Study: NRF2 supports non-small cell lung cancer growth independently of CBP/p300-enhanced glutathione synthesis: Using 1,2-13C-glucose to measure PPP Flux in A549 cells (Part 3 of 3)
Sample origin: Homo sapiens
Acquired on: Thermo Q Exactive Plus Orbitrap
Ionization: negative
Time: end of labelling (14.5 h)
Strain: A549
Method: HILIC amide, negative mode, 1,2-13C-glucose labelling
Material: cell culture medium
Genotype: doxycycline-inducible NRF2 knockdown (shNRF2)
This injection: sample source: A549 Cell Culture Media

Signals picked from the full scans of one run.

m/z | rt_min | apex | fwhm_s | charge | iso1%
116.971 | 4.31 | 9.0e4 | 2 | - | -
456.996 | 4.31 | 7.8e4 | 5 | - | -
66.009 | 4.31 | 7.4e4 | 5 | - | -
365.064 | 4.31 | 9.1e4 | 6 | - | -
125.899 | 4.31 | 2.5e5 | 1 | - | -
198.990 | 4.31 | 8.6e4 | 6 | - | -
234.976 | 4.32 | 7.4e4 | 5 | - | -
364.562 | 4.32 | 2.0e5 | 3 | - | -
354.050 | 4.32 | 1.0e5 | 6 | 2 | 71
363.555 | 4.33 | 1.2e5 | 2 | - | -
174.961 | 4.33 | 1.1e5 | 4 | - | -
224.877 | 4.33 | 8.1e4 | 10 | - | -
232.979 | 4.33 | 1.0e6 | 5 | - | -
140.962 | 4.33 | 9.2e5 | 1 | - | -
232.924 | 4.33 | 7.0e5 | 4 | - | -
174.954 | 4.33 | 4.5e5 | 5 | - | -
125.899 | 4.33 | 2.8e5 | 3 | - | -
292.946 | 4.33 | 2.2e5 | 4 | - | -
435.072 | 4.33 | 1.6e5 | 2 | - | -
410.050 | 4.33 | 1.4e5 | 2 | - | -
310.902 | 4.33 | 1.3e5 | 5 | - | -
233.924 | 4.33 | 1.2e5 | 5 | - | -
121.040 | 4.33 | 1.2e5 | 2 | - | -
94.029 | 4.33 | 9.2e4 | 4 | - | -
101.980 | 4.34 | 2.5e5 | 1 | - | -
256.961 | 4.34 | 1.4e5 | 8 | - | -
148.969 | 4.34 | 1.2e5 | 2 | - | -
83.024 | 4.35 | 8.1e5 | 6 | - | -
114.935 | 4.35 | 7.7e5 | 30 | - | -
119.946 | 4.35 | 1.3e5 | 2 | - | -
105.954 | 4.35 | 1.1e5 | 2 | - | -
249.103 | 4.35 | 8.3e4 | 3 | - | -
147.946 | 4.35 | 4.7e5 | 10 | - | -
134.046 | 4.36 | 3.4e5 | 91 | - | -
283.029 | 4.36 | 2.3e5 | 5 | - | -
129.975 | 4.36 | 6.4e5 | 2 | - | -
82.002 | 4.36 | 2.2e5 | 2 | - | -
191.921 | 4.36 | 1.4e5 | 3 | - | -
178.983 | 4.36 | 8.8e4 | 1 | - | -
122.024 | 4.36 | 7.1e4 | 2 | - | -
215.014 | 4.36 | 7.1e5 | 4 | - | -
154.993 | 4.36 | 4.0e5 | 4 | - | -
217.011 | 4.36 | 3.8e5 | 4 | - | -
180.041 | 4.36 | 3.2e5 | 4 | - | -
121.013 | 4.36 | 2.8e5 | 3 | - | -
129.005 | 4.36 | 1.8e5 | 3 | - | -
281.052 | 4.36 | 1.3e5 | 2 | - | -
127.995 | 4.37 | 3.5e5 | 3 | - | -
180.037 | 4.37 | 3.3e5 | 2 | - | -
122.021 | 4.37 | 2.6e5 | 5 | - | -
323.044 | 4.37 | 2.0e5 | 2 | - | -
422.149 | 4.37 | 2.0e5 | 2 | - | -
181.034 | 4.37 | 1.6e5 | 4 | - | -
268.130 | 4.37 | 1.6e5 | 3 | - | -
381.009 | 4.37 | 1.3e6 | 5 | - | -
82.002 | 4.37 | 4.2e5 | 3 | - | -
327.057 | 4.37 | 3.8e5 | 3 | - | -
358.995 | 4.37 | 3.2e5 | 2 | - | -
627.018 | 4.37 | 2.4e5 | 2 | - | -
197.048 | 4.37 | 2.4e5 | 2 | - | -
225.994 | 4.37 | 2.2e5 | 2 | - | -
739.000 | 4.37 | 1.6e5 | 2 | - | -
218.999 | 4.37 | 1.6e5 | 2 | - | -
715.040 | 4.38 | 1.1e6 | 1 | - | -
249.025 | 4.38 | 7.2e5 | 3 | - | -
619.020 | 4.38 | 6.7e5 | 2 | - | -
345.016 | 4.38 | 4.8e5 | 3 | - | -
701.023 | 4.38 | 3.9e5 | 1 | - | -
656.997 | 4.38 | 2.9e5 | 2 | - | -
427.019 | 4.38 | 2.7e5 | 3 | - | -
61.227 | 4.38 | 2.7e5 | 1 | - | -
320.997 | 4.38 | 2.3e5 | 2 | - | -
492.990 | 4.38 | 2.1e5 | 4 | - | -
574.994 | 4.38 | 2.1e5 | 3 | - | -
410.988 | 4.38 | 2.0e5 | 3 | - | -
199.133 | 4.38 | 2.0e5 | 10 | - | -
351.112 | 4.38 | 1.7e5 | 2 | - | -
267.036 | 4.38 | 1.7e5 | 3 | - | -
464.016 | 4.38 | 1.4e5 | 4 | - | -
155.031 | 4.38 | 1.4e5 | 3 | - | -
110.035 | 4.38 | 1.3e5 | 3 | - | -
289.049 | 4.38 | 1.3e5 | 3 | - | -
132.928 | 4.38 | 1.2e5 | 3 | - | -
97.026 | 4.38 | 8.3e4 | 2 | - | -
545.016 | 4.38 | 5.0e5 | 3 | - | -
263.013 | 4.38 | 3.8e5 | 3 | - | -
440.998 | 4.38 | 2.7e5 | 2 | - | -
390.001 | 4.38 | 2.6e5 | 2 | - | -
307.998 | 4.38 | 2.2e5 | 2 | - | -
109.985 | 4.38 | 1.6e5 | 3 | - | -
365.032 | 4.38 | 1.5e5 | 3 | - | -
76.256 | 4.38 | 1.5e5 | 2 | - | -
211.170 | 4.38 | 1.1e5 | 2 | - | -
336.964 | 4.38 | 9.8e4 | 3 | - | -
181.009 | 4.39 | 1.2e6 | 4 | - | -
265.075 | 4.39 | 1.1e6 | 3 | - | -
294.982 | 4.39 | 3.9e5 | 3 | - | -
197.093 | 4.39 | 3.2e5 | 2 | - | -
137.026 | 4.39 | 3.1e5 | 3 | - | -
222.030 | 4.39 | 2.7e5 | 3 | - | -
254.961 | 4.39 | 2.3e5 | 3 | - | -
116.971 | 4.39 | 2.2e5 | 3 | - | -
346.260 | 4.39 | 2.1e5 | 3 | - | -
142.995 | 4.39 | 2.0e5 | 5 | - | -
206.004 | 4.39 | 1.7e5 | 3 | - | -
382.013 | 4.39 | 1.7e5 | 4 | - | -
269.249 | 4.39 | 1.4e5 | 8 | - | -
227.165 | 4.39 | 1.4e5 | 2 | - | -
403.000 | 4.39 | 1.2e5 | 4 | - | -
267.091 | 4.39 | 9.5e5 | 3 | - | -
463.013 | 4.39 | 8.8e5 | 3 | - | -
225.024 | 4.39 | 5.5e5 | 4 | - | -
120.015 | 4.39 | 4.1e5 | 3 | - | -
143.022 | 4.39 | 2.5e5 | 4 | - | -
130.930 | 4.39 | 2.3e5 | 3 | - | -
144.065 | 4.39 | 2.2e5 | 2 | - | -
165.022 | 4.39 | 2.1e5 | 2 | - | -
170.990 | 4.39 | 1.8e5 | 3 | - | -
95.979 | 4.39 | 1.6e5 | 5 | - | -
297.101 | 4.39 | 1.4e5 | 2 | - | -
129.975 | 4.39 | 5.8e5 | 2 | - | -
128.003 | 4.39 | 5.5e5 | 4 | - | -
149.944 | 4.39 | 2.3e5 | 5 | - | -
103.955 | 4.39 | 1.6e5 | 5 | - | -
117.000 | 4.39 | 1.4e5 | 2 | - | -
125.899 | 4.41 | 1.9e5 | 1 | - | -
119.946 | 4.41 | 1.3e5 | 5 | - | -
123.055 | 4.41 | 1.1e5 | 27 | - | -
207.046 | 4.41 | 8.9e4 | 3 | - | -
337.906 | 4.41 | 3.7e5 | 89 | - | -
157.970 | 4.41 | 2.1e5 | 1 | - | -
148.969 | 4.41 | 1.7e5 | 2 | - | -
281.249 | 4.41 | 1.0e5 | 3 | - | -
171.957 | 4.41 | 9.9e4 | 3 | - | -
197.154 | 4.41 | 9.7e4 | 32 | - | -
101.980 | 4.42 | 3.4e5 | 1 | - | -
116.933 | 4.42 | 3.9e5 | 6 | - | -
96.975 | 4.42 | 3.3e5 | 5 | - | -
292.946 | 4.42 | 3.3e5 | 2 | - | -
140.960 | 4.42 | 2.8e5 | 3 | - | -
216.004 | 4.42 | 2.2e5 | 2 | - | -
163.519 | 4.42 | 1.8e5 | 2 | - | -
386.544 | 4.42 | 1.6e5 | 1 | 2 | 50
248.986 | 4.42 | 1.5e5 | 7 | - | -
350.028 | 4.42 | 8.3e4 | 2 | - | -
205.012 | 4.43 | 1.1e6 | 2 | 2 | 23
167.877 | 4.43 | 3.6e5 | 51 | - | -
117.018 | 4.43 | 2.5e5 | 13 | - | -
364.070 | 4.43 | 1.6e5 | 6 | - | -
126.904 | 4.43 | 1.3e5 | 3 | - | -
156.981 | 4.43 | 1.0e5 | 6 | - | -
96.008 | 4.43 | 8.3e4 | 34 | - | -
153.007 | 4.43 | 4.1e5 | 2 | - | -
169.877 | 4.43 | 3.2e5 | 24 | - | -
135.970 | 4.43 | 4.4e5 | 22 | - | -
364.056 | 4.43 | 1.4e5 | 5 | - | -
212.995 | 4.43 | 1.0e5 | 6 | - | -
130.930 | 4.43 | 8.6e4 | 4 | - | -
197.060 | 4.44 | 1.2e5 | 4 | - | -
121.040 | 4.44 | 9.3e4 | 3 | - | -
332.038 | 4.44 | 7.3e4 | 4 | - | -
285.041 | 4.44 | 6.7e5 | 5 | - | -
241.050 | 4.44 | 3.5e5 | 5 | 1 | 18
206.500 | 4.45 | 2.5e5 | 3 | - | -
383.881 | 4.45 | 9.5e4 | 7 | - | -
154.946 | 4.45 | 6.7e5 | 3 | - | -
125.899 | 4.45 | 2.8e5 | 5 | - | -
331.036 | 4.46 | 5.0e5 | 6 | - | -
363.554 | 4.46 | 2.9e5 | 10 | - | -
417.073 | 4.46 | 4.7e5 | 13 | - | -
249.100 | 4.46 | 1.3e5 | 11 | - | -
158.988 | 4.46 | 8.7e4 | 7 | - | -
370.869 | 4.46 | 8.4e4 | 5 | - | -
356.059 | 4.46 | 7.8e4 | 4 | - | -
212.979 | 4.47 | 1.1e6 | 62 | - | -
375.553 | 4.47 | 6.8e5 | 9 | - | -
424.081 | 4.47 | 1.2e5 | 9 | - | -
370.731 | 4.47 | 9.3e4 | 2 | - | -
372.062 | 4.47 | 8.7e4 | 3 | - | -
330.051 | 4.47 | 8.0e4 | 7 | - | -
365.565 | 4.47 | 5.5e5 | 7 | - | -
88.987 | 4.47 | 2.6e5 | 19 | - | -
371.393 | 4.47 | 2.3e5 | 2 | - | -
284.057 | 4.47 | 1.6e5 | 11 | - | -
286.044 | 4.47 | 9.7e4 | 7 | - | -
130.086 | 4.47 | 8.7e4 | 8 | - | -
320.572 | 4.47 | 8.6e4 | 3 | - | -
217.105 | 4.47 | 7.1e4 | 11 | - | -
419.089 | 4.47 | 2.0e5 | 13 | - | -
381.882 | 4.47 | 1.1e5 | 12 | - | -
121.024 | 4.47 | 1.1e5 | 2 | - | -
234.872 | 4.47 | 7.5e4 | 3 | - | -
316.982 | 4.47 | 7.4e4 | 5 | - | -
730.132 | 4.48 | 1.2e5 | 7 | - | -
343.069 | 4.48 | 7.1e4 | 5 | - | -
378.386 | 4.48 | 1.4e5 | 3 | - | -
169.992 | 4.48 | 8.5e4 | 44 | - | -
112.014 | 4.48 | 7.4e4 | 20 | - | -
246.936 | 4.48 | 6.9e4 | 8 | - | -
376.055 | 4.49 | 4.2e5 | 5 | - | -
356.049 | 4.49 | 3.9e5 | 20 | 2 | 43
242.705 | 4.49 | 2.1e5 | 7 | - | -
355.557 | 4.49 | 2.1e5 | 9 | - | -
342.567 | 4.49 | 1.5e5 | 7 | - | -
174.933 | 4.49 | 7.3e4 | 11 | - | -
125.899 | 4.50 | 2.4e5 | 2 | - | -
130.930 | 4.50 | 7.7e4 | 5 | - | -
155.007 | 4.50 | 7.6e4 | 8 | - | -
284.920 | 4.50 | 7.2e4 | 5 | - | -
343.059 | 4.50 | 1.9e5 | 18 | 2 | 51
366.067 | 4.50 | 1.3e5 | 4 | - | -
116.933 | 4.51 | 4.6e5 | 8 | - | -
243.040 | 4.51 | 1.0e5 | 7 | - | -
362.399 | 4.52 | 1.7e5 | 3 | - | -
418.077 | 4.52 | 1.2e5 | 9 | - | -
420.092 | 4.52 | 7.4e4 | 4 | - | -
282.958 | 4.52 | 7.0e4 | 11 | - | -
311.020 | 4.52 | 3.7e5 | 28 | 1 | 23
410.083 | 4.52 | 2.5e5 | 10 | - | -
371.727 | 4.52 | 1.1e5 | 2 | - | -
382.069 | 4.52 | 1.0e5 | 8 | - | -
97.039 | 4.52 | 7.1e4 | 8 | - | -
132.922 | 4.53 | 3.6e5 | 58 | - | -
115.920 | 4.53 | 1.3e5 | 18 | - | -
66.009 | 4.53 | 7.0e4 | 3 | - | -
174.992 | 4.53 | 1.8e5 | 61 | - | -
162.893 | 4.53 | 7.1e4 | 13 | - | -
122.032 | 4.53 | 6.9e4 | 18 | - | -
68.013 | 4.54 | 1.0e5 | 30 | - | -
565.113 | 4.54 | 1.0e5 | 2 | - | -
504.760 | 4.54 | 7.3e4 | 3 | - | -
310.036 | 4.54 | 2.4e5 | 18 | 1 | 21
361.020 | 4.54 | 1.6e5 | 4 | - | -
128.034 | 4.54 | 1.2e5 | 8 | - | -
189.040 | 4.54 | 1.1e5 | 7 | - | -
180.006 | 4.54 | 9.2e4 | 5 | - | -
364.046 | 4.55 | 3.8e5 | 7 | - | -
227.165 | 4.55 | 1.1e5 | 20 | - | -
202.026 | 4.55 | 8.9e4 | 3 | - | -
155.063 | 4.55 | 7.4e4 | 10 | - | -
339.904 | 4.55 | 2.0e5 | 18 | - | -
376.406 | 4.55 | 1.6e5 | 2 | - | -
248.986 | 4.55 | 1.4e5 | 4 | - | -
573.105 | 4.55 | 1.2e5 | 4 | 2 | 56
381.734 | 4.55 | 1.1e5 | 10 | - | -
325.311 | 4.55 | 8.1e4 | 15 | - | -
407.416 | 4.55 | 7.4e4 | 2 | - | -
143.020 | 4.56 | 2.0e5 | 5 | - | -
343.046 | 4.56 | 1.5e5 | 3 | - | -
356.059 | 4.56 | 7.2e4 | 5 | - | -
611.126 | 4.56 | 6.9e4 | 5 | - | -
297.280 | 4.56 | 9.7e4 | 12 | - | -
154.994 | 4.56 | 9.2e4 | 9 | - | -
358.944 | 4.56 | 8.2e4 | 28 | - | -
165.021 | 4.56 | 7.4e4 | 5 | - | -
125.899 | 4.56 | 2.9e5 | 5 | - | -
364.549 | 4.56 | 1.5e5 | 5 | - | -
410.585 | 4.56 | 1.4e5 | 3 | - | -
260.976 | 4.56 | 7.2e4 | 18 | - | -
372.068 | 4.57 | 1.7e5 | 6 | 2 | 54
184.009 | 4.57 | 1.0e5 | 6 | - | -
242.362 | 4.57 | 9.1e4 | 6 | - | -
364.549 | 4.58 | 1.2e5 | 2 | - | -
544.102 | 4.58 | 7.4e4 | 6 | - | -
125.042 | 4.59 | 6.6e5 | 19 | - | -
178.972 | 4.59 | 2.5e5 | 25 | - | -
116.923 | 4.59 | 7.2e4 | 8 | - | -
130.991 | 4.60 | 1.8e5 | 13 | - | -
407.081 | 4.60 | 1.2e5 | 3 | - | -
141.010 | 4.60 | 1.2e5 | 15 | - | -
240.871 | 4.60 | 1.0e5 | 11 | - | -
120.015 | 4.60 | 1.7e5 | 95 | - | -
141.071 | 4.60 | 9.5e4 | 2 | - | -
249.103 | 4.60 | 8.1e4 | 3 | - | -
125.899 | 4.60 | 2.5e5 | 3 | - | -
124.041 | 4.60 | 7.4e4 | 9 | - | -
248.986 | 4.61 | 1.4e5 | 3 | - | -
159.938 | 4.61 | 1.0e5 | 18 | - | -
155.007 | 4.61 | 8.7e4 | 3 | - | -
362.734 | 4.61 | 1.6e5 | 9 | - | -
103.002 | 4.61 | 1.4e5 | 33 | - | -
124.990 | 4.61 | 9.9e4 | 5 | - | -
135.944 | 4.62 | 4.1e5 | 13 | - | -
371.058 | 4.62 | 2.7e5 | 4 | - | -
416.413 | 4.62 | 1.8e5 | 1 | 3 | 63
269.026 | 4.62 | 9.6e4 | 7 | - | -
557.092 | 4.62 | 7.0e4 | 6 | - | -
171.873 | 4.62 | 1.2e5 | 20 | - | -
731.116 | 4.63 | 6.9e4 | 7 | - | -
277.074 | 4.64 | 1.6e5 | 5 | - | -
321.065 | 4.64 | 1.4e5 | 6 | - | -
213.707 | 4.64 | 1.0e5 | 6 | - | -
222.366 | 4.65 | 1.1e5 | 2 | - | -
376.045 | 4.65 | 7.6e5 | 9 | 2 | 50
250.361 | 4.65 | 6.1e5 | 6 | 3 | 47
237.030 | 4.65 | 4.8e5 | 8 | 3 | 43
174.946 | 4.65 | 4.2e5 | 74 | - | -
244.357 | 4.65 | 1.6e5 | 4 | - | -
366.559 | 4.65 | 1.6e5 | 6 | 2 | 30
99.924 | 4.65 | 1.5e5 | 15 | - | -
368.058 | 4.65 | 9.4e4 | 7 | 2 | 60
277.576 | 4.65 | 8.3e4 | 5 | - | -
369.726 | 4.65 | 7.7e4 | 8 | - | -
194.946 | 4.65 | 7.1e4 | 3 | - | -
334.054 | 4.65 | 7.0e4 | 6 | - | -
116.969 | 4.65 | 6.9e4 | 8 | - | -
116.933 | 4.65 | 4.4e5 | 5 | - | -
384.396 | 4.65 | 1.5e5 | 6 | 3 | 43
199.043 | 4.65 | 1.2e5 | 4 | - | -
209.040 | 4.65 | 1.2e5 | 6 | - | -
121.040 | 4.65 | 9.3e4 | 8 | - | -
577.098 | 4.65 | 7.5e4 | 5 | - | -
154.946 | 4.66 | 7.6e5 | 13 | - | -
134.864 | 4.66 | 7.6e4 | 18 | - | -
248.990 | 4.66 | 6.9e4 | 15 | - | -
125.899 | 4.66 | 2.8e5 | 6 | - | -
565.605 | 4.66 | 2.4e5 | 8 | 1 | 37
251.029 | 4.67 | 9.0e4 | 7 | - | -
243.702 | 4.67 | 2.7e5 | 9 | 3 | 30
295.018 | 4.67 | 1.3e5 | 3 | - | -
276.941 | 4.67 | 1.2e5 | 10 | - | -
371.727 | 4.67 | 9.1e4 | 6 | - | -
373.062 | 4.68 | 1.3e5 | 6 | - | -
376.734 | 4.68 | 7.7e5 | 9 | 3 | 68
228.370 | 4.68 | 2.8e5 | 9 | 3 | 44
248.846 | 4.68 | 1.2e5 | 22 | - | -
244.692 | 4.68 | 1.1e5 | 5 | - | -
376.406 | 4.68 | 9.7e4 | 5 | - | -
121.040 | 4.68 | 8.8e4 | 5 | - | -
505.422 | 4.68 | 7.2e4 | 9 | - | -
384.061 | 4.69 | 2.4e5 | 6 | - | -
184.380 | 4.69 | 1.5e5 | 5 | 3 | 38
105.018 | 4.69 | 7.4e4 | 28 | - | -
414.409 | 4.69 | 7.1e4 | 3 | - | -
143.915 | 4.69 | 1.1e5 | 40 | - | -
141.071 | 4.69 | 8.5e4 | 6 | - | -
298.060 | 4.69 | 7.8e4 | 29 | - | -
282.299 | 4.69 | 7.6e4 | 4 | - | -
566.107 | 4.69 | 2.0e5 | 5 | - | -
95.980 | 4.69 | 9.9e4 | 2 | - | -
372.560 | 4.70 | 2.0e5 | 7 | - | -
343.561 | 4.70 | 1.1e5 | 13 | - | -
297.171 | 4.70 | 7.7e4 | 7 | - | -
60.019 | 4.70 | 2.3e5 | 2 | - | -
378.815 | 4.70 | 7.2e4 | 2 | - | -
94.979 | 4.71 | 1.0e6 | 19 | - | -
60.001 | 4.71 | 1.8e5 | 5 | - | -
114.935 | 4.73 | 9.6e5 | 23 | - | -
146.965 | 4.73 | 9.1e5 | 1 | - | -
236.953 | 4.73 | 9.5e5 | 81 | - | -
196.903 | 4.73 | 3.0e5 | 55 | - | -
99.924 | 4.73 | 1.5e5 | 13 | - | -
505.088 | 4.73 | 8.1e4 | 8 | - | -
339.327 | 4.73 | 7.0e4 | 7 | - | -
192.911 | 4.73 | 3.7e5 | 64 | - | -
254.959 | 4.73 | 2.1e5 | 52 | - | -
248.960 | 4.73 | 1.3e5 | 11 | - | -
169.086 | 4.73 | 7.2e4 | 6 | - | -
242.034 | 4.73 | 7.0e4 | 3 | - | -
78.958 | 4.74 | 5.5e5 | 38 | - | -
407.416 | 4.74 | 1.1e5 | 6 | - | -
137.985 | 4.74 | 8.3e4 | 31 | - | -
169.874 | 4.74 | 8.2e4 | 21 | - | -
155.064 | 4.74 | 7.4e4 | 4 | - | -
350.861 | 4.74 | 2.6e5 | 40 | - | -
392.908 | 4.74 | 7.6e4 | 27 | - | -
125.899 | 4.75 | 3.0e5 | 5 | - | -
387.037 | 4.75 | 8.2e4 | 6 | - | -
117.928 | 4.75 | 1.2e6 | 21 | - | -
273.883 | 4.75 | 3.1e5 | 53 | - | -
376.390 | 4.75 | 9.1e4 | 9 | - | -
183.102 | 4.76 | 7.0e4 | 10 | - | -
248.987 | 4.76 | 1.3e5 | 7 | - | -
234.872 | 4.76 | 7.0e4 | 3 | - | -
60.019 | 4.77 | 2.3e5 | 3 | - | -
382.400 | 4.77 | 1.0e5 | 2 | - | -
137.026 | 4.77 | 8.1e4 | 7 | - | -
141.011 | 4.77 | 7.6e4 | 10 | - | -
127.075 | 4.77 | 7.1e4 | 11 | - | -
113.023 | 4.77 | 7.8e4 | 7 | - | -
283.538 | 4.78 | 1.1e5 | 7 | - | -
134.894 | 4.78 | 2.1e5 | 69 | - | -
325.184 | 4.78 | 1.5e5 | 5 | - | -
203.023 | 4.78 | 1.5e5 | 29 | - | -
198.983 | 4.78 | 9.2e4 | 32 | - | -
155.064 | 4.78 | 8.9e4 | 4 | - | -
141.071 | 4.78 | 8.8e4 | 3 | - | -
116.969 | 4.78 | 8.5e4 | 8 | - | -
117.927 | 4.79 | 1.1e6 | 1 | - | -
146.965 | 4.79 | 7.0e5 | 5 | - | -
382.066 | 4.79 | 1.4e5 | 2 | - | -
378.564 | 4.79 | 1.2e5 | 3 | - | -
272.883 | 4.79 | 1.2e6 | 57 | - | -
288.040 | 4.80 | 2.3e5 | 4 | - | -
365.064 | 4.80 | 1.7e5 | 9 | 2 | 32
116.887 | 4.80 | 8.5e4 | 19 | - | -
116.923 | 4.80 | 7.3e4 | 2 | - | -
511.431 | 4.81 | 8.2e4 | 3 | - | -
121.028 | 4.82 | 6.3e5 | 45 | - | -
251.029 | 4.82 | 7.5e4 | 2 | - | -
